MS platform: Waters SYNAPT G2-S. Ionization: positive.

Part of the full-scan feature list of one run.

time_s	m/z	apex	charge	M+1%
371	1036.898	2.3e3	-	-
373	984.899	1.9e3	-	-
373	1168.950	1.9e3	-	-
374	1040.679	6.7e3	-	-
374	153.127	4.1e3	-	-
376	1112.551	7.8e3	-	-
376	1100.722	6.9e3	-	-
376	344.152	9.3e2	-	-
377	318.136	5.1e3	-	-
377	221.151	3.1e3	-	-
377	151.112	1.9e3	-	-
377	936.466	1.7e3	-	-
377	982.481	1.3e3	-	-
378	1166.700	8.0e3	-	-
378	1170.132	5.0e3	-	-
378	985.961	1.5e3	-	-
380	1101.440	2.3e3	-	-
380	982.326	1.8e3	-	-
381	1040.010	1.3e3	-	-
381	936.514	1.1e3	-	-
382	237.148	5.4e3	-	-
382	1166.464	2.1e3	-	-
382	933.260	7.9e2	-	-
383	1050.688	7.6e3	-	-
383	1039.623	7.3e3	-	-
383	1040.172	6.9e3	-	-
383	1040.065	6.6e3	3	221
383	1181.644	2.0e3	-	-
384	1182.083	1.1e3	-	-
384	1166.641	1.1e3	-	-
384	1112.667	9.2e2	-	-
385	1100.191	8.3e3	-	-
385	1112.306	6.9e3	-	-
385	984.746	5.6e3	-	-
385	1101.952	5.2e3	-	-
385	985.426	5.1e3	-	-
385	1059.844	1.4e3	-	-
385	1037.119	1.1e3	-	-
386	1097.956	8.4e3	-	-
386	1036.847	7.4e3	-	-
386	1097.838	7.0e3	-	-
386	1036.627	6.5e3	-	-
386	1050.624	5.8e3	-	-
386	1170.827	5.6e3	-	-
386	1169.955	4.7e3	2	142
386	1101.072	4.6e3	-	-
386	1165.951	4.3e3	-	-
386	935.711	8.8e2	-	-
387	1100.657	2.8e3	-	-
387	984.957	1.7e3	1	59
387	1100.951	1.6e3	-	-
387	456.166	1.6e3	-	-
387	982.064	1.6e3	-	-
389	1181.402	4.9e3	2	187
389	1100.841	3.0e3	-	-
389	1039.397	2.0e3	-	-
389	1097.482	2.0e3	-	-
389	1050.462	1.9e3	-	-
389	1169.634	1.2e3	-	-
389	1050.516	1.0e3	-	-
389	287.054	6.3e2	-	-
390	1170.409	1.4e3	-	-
390	984.641	1.1e3	-	-
390	1166.526	9.3e2	-	-
391	1101.660	3.0e3	-	-
391	1170.573	2.5e3	-	-
391	1112.376	1.8e3	-	-
391	1040.124	1.7e3	-	-
391	1101.887	1.4e3	-	-
391	1165.887	1.4e3	2	173
391	933.308	1.2e3	-	-
391	1050.354	9.1e2	-	-
392	301.070	7.8e2	-	-
393	985.795	1.5e3	-	-
393	1166.710	1.3e3	-	-
393	1169.497	1.1e3	-	-
393	1039.116	6.5e2	-	-
394	1101.839	1.5e3	-	-
394	1037.064	1.3e3	-	-
394	1100.894	1.3e3	1	92
394	1112.325	1.3e3	-	-
394	984.848	1.2e3	-	-
394	1097.426	1.0e3	-	-
395	1166.569	1.6e3	-	-
395	982.274	1.5e3	-	-
395	982.168	1.3e3	-	-
395	985.380	1.2e3	-	-
395	1168.952	1.1e3	-	-
396	1112.489	1.8e3	-	-
396	936.418	1.5e3	-	-
397	1040.735	1.3e3	-	-
397	1097.968	1.3e3	-	-
397	1100.611	1.3e3	-	-
398	1036.617	1.9e3	-	-
398	985.901	1.6e3	-	-
398	982.110	1.4e3	-	-
398	985.805	1.3e3	-	-
398	1169.828	9.7e2	-	-
398	936.460	8.5e2	-	-
398	1040.008	8.2e2	-	-
399	1112.310	2.0e3	-	-
399	1182.021	1.5e3	-	-
399	984.854	9.9e2	-	-
399	1166.156	8.9e2	-	-
400	1101.782	3.0e3	-	-
400	1169.266	1.9e3	-	-
400	1097.483	1.8e3	-	-
400	1166.583	1.2e3	-	-
400	1050.454	9.5e2	-	-
401	1036.787	2.1e3	-	-
401	1098.072	1.5e3	-	-
401	1112.603	1.4e3	-	-
401	985.851	1.4e3	-	-
401	985.437	1.1e3	-	-
401	1040.788	7.9e2	-	-
401	1166.764	7.1e2	-	-
402	219.136	3.6e3	-	-
402	936.408	1.1e3	-	-
402	1112.076	9.6e2	-	-
402	1170.540	8.8e2	-	-
402	1100.860	7.1e2	-	-
403	1039.340	1.8e3	-	-
403	1101.312	1.6e3	-	-
403	1037.001	1.2e3	-	-
403	1169.695	7.9e2	-	-
405	1169.205	1.6e3	-	-
405	250.177	1.6e3	-	-
405	1170.473	1.5e3	-	-
405	1036.902	1.5e3	-	-
405	1097.363	1.4e3	-	-
405	1181.728	1.3e3	-	-
405	985.063	1.1e3	-	-
405	982.487	9.1e2	-	-
405	1040.748	8.7e2	-	-
406	1112.317	1.9e3	-	-
406	1170.703	1.1e3	-	-
406	1100.953	7.0e2	-	-
407	1100.713	1.3e3	-	-
407	237.148	9.3e2	-	-
407	982.433	8.7e2	-	-
408	1039.296	2.0e3	-	-
408	1181.958	1.2e3	-	-
408	982.327	1.1e3	-	-
409	1170.510	8.2e3	-	-
409	1170.390	5.5e3	-	-
409	1170.758	5.2e3	-	-
409	1166.083	4.8e3	-	-
409	1169.134	3.8e3	-	-
410	985.853	9.2e2	-	-
410	1166.021	8.9e2	-	-
411	985.792	1.4e3	-	-
411	985.644	6.7e2	-	-
412	1101.542	2.4e3	-	-
412	1170.012	1.7e3	-	-
412	1182.146	1.4e3	-	-
412	1039.678	1.3e3	-	-
412	1169.456	1.1e3	-	-
412	936.509	8.3e2	-	-
412	995.279	6.5e2	-	-
413	1170.378	1.9e3	-	-
413	1112.204	1.2e3	-	-
413	936.262	9.7e2	-	-
414	1169.398	2.3e3	-	-
414	1169.319	1.9e3	-	-
414	1097.892	1.5e3	-	-
414	1097.609	1.3e3	-	-
414	1040.306	8.0e2	-	-
414	253.142	6.2e2	-	-
414	1169.226	4.7e2	-	-
415	1170.143	1.5e3	-	-
415	1101.600	1.2e3	-	-
415	1036.899	1.2e3	-	-
415	1166.567	1.1e3	-	-
415	1166.000	8.7e2	-	-
415	1101.141	5.3e2	-	-
415	1168.707	4.7e2	-	-
416	1190.326	1.1e3	-	-
416	1040.234	9.9e2	-	-
416	1112.015	4.8e2	-	-
418	1040.613	1.3e3	-	-
418	1100.306	1.3e3	1	68
418	1039.518	8.7e2	-	-
418	1100.767	4.6e2	-	-
419	1170.571	9.1e2	-	-
419	1169.760	6.9e2	2	176
420	221.152	2.8e3	-	-
421	332.152	2.5e3	-	-
421	285.075	1.7e3	-	-
421	1170.190	1.3e3	-	-
421	1166.278	8.1e2	-	-
421	1181.642	7.9e2	-	-
421	1169.436	6.8e2	-	-
421	165.127	6.7e2	-	-
421	1039.728	5.3e2	-	-
423	528.261	4.0e2	-	-
424	985.544	6.3e2	-	-
426	1169.897	8.4e2	-	-
427	1170.206	5.7e2	-	-
427	144.992	4.5e2	-	-
430	1181.771	9.2e2	-	-
